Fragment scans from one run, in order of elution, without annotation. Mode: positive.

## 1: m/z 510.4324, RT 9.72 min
peak_mz  intensity
140.9805  107
158.9615  154
170.0821  119
242.9231  130
256.2531  151
256.3136  119
276.1676  104
284.2998  110
296.2961  110
306.8927  74
310.0663  113
315.6811  172
336.2607  127
336.7970  104
340.3564  151
351.1023  125
373.2143  154
400.3101  125
441.3574  133
492.5417  127
496.1115  151
499.8554  154
502.3011  184
508.3868  74
508.5434  999

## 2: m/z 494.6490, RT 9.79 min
peak_mz  intensity
71.0988  149
137.0552  176
158.9600  165
159.1001  149
208.8808  180
226.9503  999
242.2803  341
270.3128  153
270.8792  184
280.9216  172
288.9197  204
323.3876  192
351.2153  172
357.1481  145
360.9153  157
361.7930  157
362.9179  149
366.3689  196
374.1311  149
378.0060  149
379.3088  266
380.4359  153
400.1084  153
407.8645  180
416.1254  172
423.9239  149
429.1892  176
440.2098  208
447.7707  180
453.3397  180
469.2386  184
477.0263  153
487.2607  176
492.4804  172
492.5487  333
492.9664  208

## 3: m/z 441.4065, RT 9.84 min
peak_mz  intensity
135.1187  341
151.0776  325
155.0020  317
158.9692  444
182.1075  373
198.0792  349
226.9481  539
241.0225  293
270.9343  365
280.9276  436
291.1902  301
306.8880  999
307.2171  293
308.8880  254
322.8252  317
327.2207  373
329.0121  389
329.2317  301
332.2691  317
355.0667  285
371.1729  389
381.3478  381
406.3417  341
411.9574  373
414.4211  365
418.2375  254
418.7960  341
420.9859  277
424.4158  333
427.3575  262
439.2239  333
439.3109  317

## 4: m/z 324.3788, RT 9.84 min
peak_mz  intensity
167.0822  726
174.8257  763
184.9520  635
212.1374  635
226.1625  672
267.2647  781
279.1591  745
285.1833  708
285.2740  999
286.3053  817
287.1696  781
303.2776  799

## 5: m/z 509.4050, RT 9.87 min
peak_mz  intensity
106.8659  46
182.1879  39
184.8895  40
226.9441  39
252.9061  49
256.2581  54
284.2964  40
300.7593  64
306.9031  51
322.8463  44
348.7717  53
350.3345  52
441.3310  999
442.3339  296
442.4828  67
443.3348  129
446.8095  70
481.3246  41
492.5379  39
506.5225  48
507.2872  39
507.5621  50

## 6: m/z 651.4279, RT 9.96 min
peak_mz  intensity
158.9643  244
184.8892  288
226.9566  310
235.1264  798
358.1608  288
362.9305  342
365.8894  239
407.2166  369
415.2614  277
430.9023  239
441.3300  239
459.2128  554
463.2614  250
475.2289  239
499.1976  266
503.2461  527
504.2416  342
505.2201  375
515.7419  250
517.2480  369
519.1055  266
532.2650  304
549.2795  326
558.5419  288
559.2663  999
560.2725  733
578.2812  358
579.2944  347
587.2603  706
607.3759  320
620.3924  250
633.3027  261
635.2887  244
647.4597  250
648.5599  277
649.6248  244

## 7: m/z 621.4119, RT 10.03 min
peak_mz  intensity
146.1165  195
147.1160  69
286.3042  66
340.3511  126
388.4784  62
408.8458  66
431.1872  101
432.1961  72
447.2162  100
459.2119  149
460.2226  160
461.2310  174
462.2332  62
473.2343  156
492.2573  67
493.2555  87
493.2978  65
495.2800  69
505.2164  159
506.2263  79
507.2361  98
515.2444  77
517.2412  62
532.2521  69
533.2622  136
534.2813  70
537.3825  65
546.8400  66
547.2682  70
560.1204  62
561.2857  999
562.2886  403
563.2952  112
592.2741  80
593.2686  152
594.2789  147

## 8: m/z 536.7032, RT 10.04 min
peak_mz  intensity
147.0445  48
202.8700  42
226.9448  43
259.2253  57
268.8587  43
270.3186  36
270.8857  42
271.3183  49
279.1165  51
290.8005  49
300.8881  41
308.8035  52
311.9485  41
327.1960  65
379.8268  41
407.2016  51
420.4031  42
453.7955  40
473.0400  54
489.8076  49
494.5982  40
495.2990  999
496.2986  382
497.3047  124
514.8921  64
533.3257  50
533.5648  43
534.5715  43

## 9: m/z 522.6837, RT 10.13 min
peak_mz  intensity
184.8828  485
184.9035  307
190.1058  264
209.0388  364
226.9566  285
252.8760  250
270.3132  999
271.3136  285
279.8316  292
284.2870  292
296.8452  300
313.8246  250
318.8633  250
319.2918  250
320.8535  457
322.8579  300
337.2910  264
358.7443  335
359.1062  292
360.3292  307
383.1188  278
388.8514  357
413.8061  257
455.1874  257
456.7811  314
461.2881  278
478.4832  264
480.5096  314
490.0759  264
508.2881  400
519.3401  300
520.4113  257
520.5758  450

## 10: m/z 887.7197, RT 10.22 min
peak_mz  intensity
158.9632  66
216.9274  41
226.9505  126
298.9066  42
404.9161  43
485.2481  62
487.2194  43
503.2345  45
521.2193  52
521.2532  53
531.2377  249
531.2948  54
532.2446  234
533.2390  46
536.2297  49
548.2452  83
549.2477  248
550.2589  76
559.2299  118
560.2383  82
573.3466  51
577.2412  46
590.2479  53
591.2591  999
592.2646  308
593.2701  108
594.2670  52
608.2612  145
609.2712  532
610.2660  181
611.2687  48
713.3393  60
730.7944  46
846.5208  52
869.5493  132
870.5542  46

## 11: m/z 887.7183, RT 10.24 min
peak_mz  intensity
226.9478  63
294.9348  59
362.9255  57
476.2177  61
488.2256  55
494.5659  75
503.2411  85
515.2388  112
518.2252  63
522.2561  79
531.1580  63
531.2357  534
532.2456  92
533.2588  92
536.2328  106
548.2333  121
549.2455  253
550.2490  75
551.2379  79
559.2344  234
560.2404  184
561.2480  76
563.2495  81
575.2531  76
582.2673  56
591.2584  999
592.2594  596
592.7689  55
593.2574  148
594.2632  71
607.2571  61
608.2649  220
609.2664  642
610.2709  248
869.5623  94
870.5469  90

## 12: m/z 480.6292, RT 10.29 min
peak_mz  intensity
216.9239  777
226.9504  844
243.0910  777
256.2906  999
263.8692  821
368.9440  910
413.2634  777
441.3253  644
478.0171  777
478.5195  821

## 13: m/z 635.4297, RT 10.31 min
peak_mz  intensity
158.9606  67
190.0621  34
226.9493  200
362.9235  83
430.9090  146
431.9135  37
434.2400  36
447.2184  47
459.2121  79
460.2228  91
461.2317  157
462.2335  96
473.2304  32
487.2469  62
488.2644  33
498.9040  60
506.2184  41
517.2571  79
519.2346  67
520.2676  38
533.2477  73
534.2556  115
535.2772  71
537.2814  48
546.2621  39
548.2653  32
561.2825  999
562.2862  399
563.2986  433
564.3020  137
565.2937  33
589.2718  32
607.2889  141
608.2906  73
608.3347  75
633.4175  59

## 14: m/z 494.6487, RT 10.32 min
peak_mz  intensity
158.9650  362
176.1893  291
184.8875  275
198.2142  425
218.8603  354
226.2140  299
226.9519  999
242.2451  275
242.2837  543
256.2604  275
258.7866  378
270.3160  299
284.3009  307
288.9258  433
308.3665  283
312.3245  307
312.8351  283
327.7220  315
341.2248  291
362.9235  622
382.2355  299
398.9271  307
450.9561  386
455.7869  291
462.5163  338
471.7876  307
475.1420  393
484.8784  346
489.8035  307
492.5437  527
492.8164  433
493.1080  291

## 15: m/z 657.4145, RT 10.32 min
peak_mz  intensity
131.0462  283
208.0533  343
219.0900  328
226.9494  477
230.9274  291
252.8785  999
314.8554  306
320.8594  343
352.8323  306
362.9335  350
444.8572  276
456.8362  283
469.2021  335
484.2253  268
519.8038  328
524.8070  268
528.9916  283
539.2437  500
539.4286  261
540.2568  268
558.2502  321
571.2896  268
585.2763  678
586.2836  268
592.8240  268
608.8775  321
610.7106  283
611.2574  283
618.8625  298
628.8290  306
655.3997  358

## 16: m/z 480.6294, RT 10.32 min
peak_mz  intensity
125.0428  437
162.9057  524
164.0711  712
168.8082  562
179.0699  699
184.8821  500
216.9185  462
256.3018  999
257.3000  450
307.9789  500
413.0984  500
413.2684  462
441.3337  475
449.0816  487
477.3386  412
478.4012  649
478.5263  450

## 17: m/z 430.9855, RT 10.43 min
peak_mz  intensity
137.1579  41
141.8709  39
144.0602  36
149.9866  41
158.9631  179
175.1027  41
187.1432  48
202.0291  38
226.9497  999
227.9489  80
252.8692  44
293.1267  41
294.9341  40
296.9966  40
306.8902  39
311.2848  38
318.8622  37
320.8544  73
350.0529  39
362.9295  149
363.1877  40
428.2418  79
428.3035  40
429.0964  40
429.3152  71
429.3784  30
430.9845  39

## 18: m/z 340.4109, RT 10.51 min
peak_mz  intensity
160.8324  489
162.9037  479
170.1508  540
268.1195  397
268.2629  438
296.3153  530
301.1453  418
315.7965  418
321.3108  795
338.3022  367
338.3410  999

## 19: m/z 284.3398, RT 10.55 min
peak_mz  intensity
48.0170  819
91.9573  721
154.0188  573
180.0497  999
184.1722  901
192.8750  590
216.9239  802
219.7871  835
230.8879  671
232.8607  704
240.2374  639
256.9888  639
257.1963  737
260.7898  786
261.8934  590
268.2636  737

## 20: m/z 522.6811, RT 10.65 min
peak_mz  intensity
120.0996  197
184.8909  346
200.9515  182
216.9173  144
226.9519  211
238.9039  178
252.8746  413
270.3152  413
271.3221  346
281.1474  178
286.2522  163
288.9122  221
316.8917  197
320.8642  999
321.9424  173
323.0146  221
330.8365  192
376.7140  226
388.8485  235
430.8023  173
436.4093  182
451.8433  168
454.2324  202
456.9809  192
476.8347  178
483.3452  182
486.5313  202
489.2921  221
489.8645  207
506.5264  197
514.9370  207
518.8373  197
520.3269  154
520.5038  173
520.5837  341

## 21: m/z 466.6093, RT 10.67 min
peak_mz  intensity
148.0829  596
226.9515  388
227.9582  686
228.2287  537
242.2841  999
244.1246  552
245.9097  581
252.8711  552
269.9094  865
315.0697  656
343.7318  626
352.7923  820
353.8021  507
365.7283  581
385.1896  745
403.1189  671
404.4185  552
462.7393  537

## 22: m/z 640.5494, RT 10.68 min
peak_mz  intensity
158.9647  815
195.1956  367
226.9507  999
244.9151  377
256.2273  408
263.1611  408
283.2609  826
287.8847  428
294.9410  418
297.2354  367
327.0871  398
333.3254  387
347.1311  418
362.9251  326
363.8544  459
373.1685  418
420.3739  459
430.9344  459
447.8964  357
504.7407  408
558.7859  377
564.2754  357
600.4745  377
606.5615  357
611.4188  571
618.4020  408
637.3295  316
638.3267  245
638.4560  448

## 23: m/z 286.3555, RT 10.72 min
peak_mz  intensity
183.1555  64
202.9706  73
218.9177  84
219.2800  75
220.8878  57
233.9068  79
234.9001  71
238.8975  86
242.8449  64
243.0621  70
244.8931  86
249.1564  84
269.1381  103
271.9500  93
284.2021  66
284.2921  999

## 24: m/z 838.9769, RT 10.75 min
peak_mz  intensity
158.9628  200
226.9490  999
228.9534  74
275.1261  69
287.2328  67
287.3610  72
292.0356  85
294.9289  136
300.0517  69
306.8954  88
312.0911  67
314.2607  78
330.2290  79
336.9390  69
388.8379  69
412.7531  67
430.9125  248
498.8958  100
499.8995  71
543.7390  74
564.9269  74
566.8894  216
591.0834  67
619.8072  71
634.8714  255
637.8430  69
669.7420  74
702.8586  197
703.8492  67
704.8214  69
704.9799  71
713.7631  79
735.7672  67
769.3637  67
770.8475  210
771.6232  76

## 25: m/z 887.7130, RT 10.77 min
peak_mz  intensity
158.9633  41
226.9497  58
362.9258  59
475.2194  37
503.2380  68
513.2289  75
515.2371  57
516.2432  36
521.2488  33
531.2374  259
532.2397  196
533.2445  32
534.2459  34
535.2339  49
537.2367  42
548.2442  91
549.2449  140
550.2493  72
558.2198  41
559.2310  251
560.2323  111
561.2407  46
576.2306  35
577.2382  35
590.2443  39
591.2581  999
592.2596  359
593.2611  74
594.2671  41
608.2618  151
609.2692  588
610.2669  196
611.2752  69
869.5553  124
870.5508  41
871.5676  37

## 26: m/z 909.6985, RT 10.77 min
peak_mz  intensity
158.9647  219
226.9504  690
231.0996  113
362.9211  229
430.9104  229
469.2589  121
474.7761  116
480.5698  113
487.4835  147
511.2417  181
512.2434  140
514.2182  147
537.2256  999
538.2279  396
539.2347  113
553.2333  133
555.2307  432
556.2331  560
558.2350  195
572.2141  130
581.2143  526
582.2198  162
587.2580  555
587.3781  154
613.2397  526
614.2413  157
631.2485  842
631.5005  118
632.2488  572
633.2605  152
635.9810  118
692.9782  111
702.8711  159
721.4990  111
770.8405  159
867.7924  133

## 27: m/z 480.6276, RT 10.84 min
peak_mz  intensity
106.9492  706
127.1082  810
178.0098  775
226.0656  689
226.9499  861
228.2763  861
235.1347  723
242.2848  792
254.2855  999
256.2687  654
256.2968  500
270.3144  672
274.2420  672
309.2112  827
441.2945  637
442.3069  672
460.2103  689
474.6891  810
478.6976  482
478.7912  654

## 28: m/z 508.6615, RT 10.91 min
peak_mz  intensity
158.9608  333
199.9033  342
226.9474  990
256.9574  342
257.3052  414
268.3032  324
282.2899  378
301.8752  378
306.8958  999
318.7935  387
336.9397  360
339.7658  396
347.7847  315
362.9270  306
372.1121  369
373.1647  414
434.9139  315
439.1438  531
441.3123  333
453.7948  225
469.0054  378
469.1692  441
469.3617  612
492.4403  351
499.2517  387
505.4807  279
506.0972  522
506.2980  405
506.5028  477
506.5673  567

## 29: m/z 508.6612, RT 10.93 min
peak_mz  intensity
153.0619  587
158.9630  500
231.9414  512
248.0234  574
252.8737  475
255.2815  462
256.2491  450
264.8939  587
268.2994  699
270.3201  712
272.8136  587
284.2857  524
284.8195  450
293.1385  612
306.2193  562
306.8936  999
391.2118  699
437.1862  437
439.1488  424
443.1277  524
453.7765  500
490.4627  487
492.5647  524
506.5208  375

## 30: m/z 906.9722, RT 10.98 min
peak_mz  intensity
158.9626  174
226.9468  731
227.9506  121
362.9191  127
430.9129  196
498.9014  109
511.2479  125
513.2170  96
537.2232  731
538.2230  163
555.2289  477
556.2321  196
566.2260  96
566.8873  121
571.2262  94
572.2281  111
581.2161  247
582.2185  238
587.2612  402
588.2684  261
599.2380  91
613.2387  479
614.2388  194
631.2481  999
632.2565  495
633.2567  156
634.8679  201
651.6808  105
702.8610  170
770.8463  219
771.8489  91
852.2805  100
880.7868  107
897.6112  103
903.5557  136
904.5469  116

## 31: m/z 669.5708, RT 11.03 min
peak_mz  intensity
158.9629  243
159.9650  149
203.7764  153
226.9500  999
227.9563  142
272.7050  153
287.0742  153
294.0933  132
294.9492  128
311.3145  153
312.2914  187
336.9279  146
339.1563  160
356.8118  135
362.9259  694
364.9249  177
414.8702  128
420.8832  135
430.9243  135
430.9954  146
431.9192  270
432.9250  160
445.3004  128
498.8971  270
508.5787  156
549.5412  173
556.7870  128
566.8723  218
599.8637  163
603.5935  180
606.5259  156
639.9001  135
640.9326  149
665.7390  146
666.9891  153
667.4840  146

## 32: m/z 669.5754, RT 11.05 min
peak_mz  intensity
158.9635  301
173.1555  110
174.0261  116
208.1327  122
218.9153  131
226.9494  999
227.9512  200
229.9973  146
263.1259  119
264.0759  113
283.2603  182
311.2901  119
312.2855  203
315.1902  107
334.2312  113
339.7515  182
362.9221  540
363.9431  143
366.8906  116
430.9151  277
431.9167  113
444.3953  119
485.2158  119
494.5365  110
511.3625  137
531.0489  116
531.8610  104
558.7960  149
566.8887  212
624.7936  107
636.3875  137
666.6154  107
666.6985  107
666.9870  152
667.4747  146
667.5158  155

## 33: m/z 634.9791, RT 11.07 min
peak_mz  intensity
106.9868  84
158.9617  344
159.9665  143
160.9750  88
226.9521  951
235.1301  92
245.0124  82
294.8633  98
294.9389  136
302.9975  66
320.8622  79
362.9280  999
363.9280  69
364.9483  77
369.9893  80
393.2317  82
396.6648  77
396.9661  79
430.9171  782
431.9197  196
456.3485  72
461.1610  77
466.2008  72
483.1365  69
498.8352  96
498.8998  260
498.9686  66
520.7490  66
559.9266  82
560.8878  67
561.3969  79
566.8983  122
598.3956  69
599.3551  84
632.6042  69
633.4245  149

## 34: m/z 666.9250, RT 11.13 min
peak_mz  intensity
158.9619  410
226.9470  999
227.9620  159
252.8687  155
262.9036  145
284.8106  141
294.9293  173
309.2649  155
311.2865  279
313.2888  145
314.8901  194
350.8047  127
352.8317  176
362.9216  667
364.9108  145
373.2188  187
394.9929  198
409.2759  131
411.1543  148
430.9068  392
431.2816  148
431.9017  138
434.9471  127
495.2572  127
498.9008  236
528.9860  127
566.8866  215
601.1956  166
608.8715  162
618.7228  148
629.3669  159
635.8643  187
663.4408  258
664.3809  134
664.4418  184
664.4700  141

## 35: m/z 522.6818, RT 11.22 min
peak_mz  intensity
135.0531  213
168.1406  229
184.8879  260
226.9487  484
252.8691  606
254.2811  239
270.3145  813
271.3142  266
272.3084  207
282.3124  266
298.3451  266
309.3277  207
312.3347  223
318.8566  218
320.8607  558
326.3428  207
330.8487  367
344.1788  207
356.7566  250
377.2166  223
388.8547  239
425.2729  234
435.2215  207
456.8437  340
472.7025  314
481.3568  298
482.3442  218
487.1510  218
492.5777  260
498.3544  314
502.5349  239
506.7195  207
519.8356  250
519.8719  266
520.3234  250
520.5787  999

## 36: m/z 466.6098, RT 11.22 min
peak_mz  intensity
81.9476  393
130.9768  483
141.0768  352
157.1245  344
158.9861  303
160.9696  352
168.1096  295
226.9536  999
228.9481  295
242.2804  508
341.7021  385
356.0953  352
375.3096  352
376.0348  352
397.2152  319
397.2509  450
404.2389  295
464.5254  254
464.8387  319

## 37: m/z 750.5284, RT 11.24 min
peak_mz  intensity
135.0002  61
158.9617  90
170.0378  71
226.9555  213
281.9130  68
295.0786  69
310.2355  76
362.9206  105
363.9390  68
424.8839  61
430.9056  71
447.1442  66
481.1875  64
515.8919  69
566.8831  90
634.7737  64
635.0946  63
635.4507  108
651.4589  80
653.3287  100
654.3447  61
675.1539  64
679.4581  64
693.3483  98
709.3813  999
709.6995  68
710.3822  493
711.3804  262
712.3810  207
713.3883  100
734.8048  90
746.5646  80
746.8409  146
747.5857  86
747.8463  88
749.0060  66

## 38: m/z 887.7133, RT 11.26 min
peak_mz  intensity
158.9619  69
226.9521  196
227.9571  68
362.9225  76
430.9039  56
430.9324  52
498.8963  46
503.2382  109
513.2211  51
515.2442  73
521.2589  47
531.2408  273
532.2362  162
536.2309  43
541.2205  55
548.2420  115
549.2511  161
550.2486  96
551.2687  62
559.2339  264
560.2383  196
561.2345  63
591.2590  999
592.2658  330
593.2676  104
594.2624  75
607.2540  91
608.2646  247
609.2722  438
610.2753  273
611.2787  80
775.5340  52
829.5549  56
869.5696  150
869.7130  47
870.5585  91

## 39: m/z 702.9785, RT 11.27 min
peak_mz  intensity
58.0150  82
119.0790  69
149.0922  71
158.9612  490
167.0096  67
197.1470  71
226.9506  999
226.9845  99
279.1656  98
294.9355  78
295.9504  90
324.3289  71
362.9248  337
375.2787  83
430.9145  708
431.9216  80
432.9575  78
433.9726  71
451.7253  90
491.8712  66
495.2536  69
498.9037  90
499.9078  71
502.7848  69
566.8830  115
569.8968  85
571.3420  87
593.8221  76
634.8863  190
639.0265  66
640.6172  66
640.9246  98
669.9603  71
698.9746  106
699.4984  96
700.3605  83

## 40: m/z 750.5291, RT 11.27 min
peak_mz  intensity
158.9616  47
184.8864  53
191.0198  44
215.1389  42
219.0831  50
226.9532  125
227.9614  47
244.9683  43
362.9262  46
376.9384  53
378.9077  40
388.8673  52
430.9092  41
447.9011  53
465.2188  41
480.7719  42
487.4233  42
489.7724  40
540.8394  43
543.0168  44
587.1386  42
631.4323  41
633.0687  43
636.4181  57
654.3296  41
676.5132  43
693.3557  42
694.3527  87
709.3796  999
709.4863  77
710.3865  307
711.3859  449
712.3858  244
714.4260  41
746.8540  46
748.9839  43

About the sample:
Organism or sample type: Cyanobacteria
Mass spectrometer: maXis
Preparation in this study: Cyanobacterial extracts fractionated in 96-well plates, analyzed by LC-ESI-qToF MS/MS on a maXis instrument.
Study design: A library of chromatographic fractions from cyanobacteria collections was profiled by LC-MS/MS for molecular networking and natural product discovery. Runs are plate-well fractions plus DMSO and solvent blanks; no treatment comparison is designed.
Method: LC-ESI-qToF MS/MS, maXis
Title: Cyanobacteria
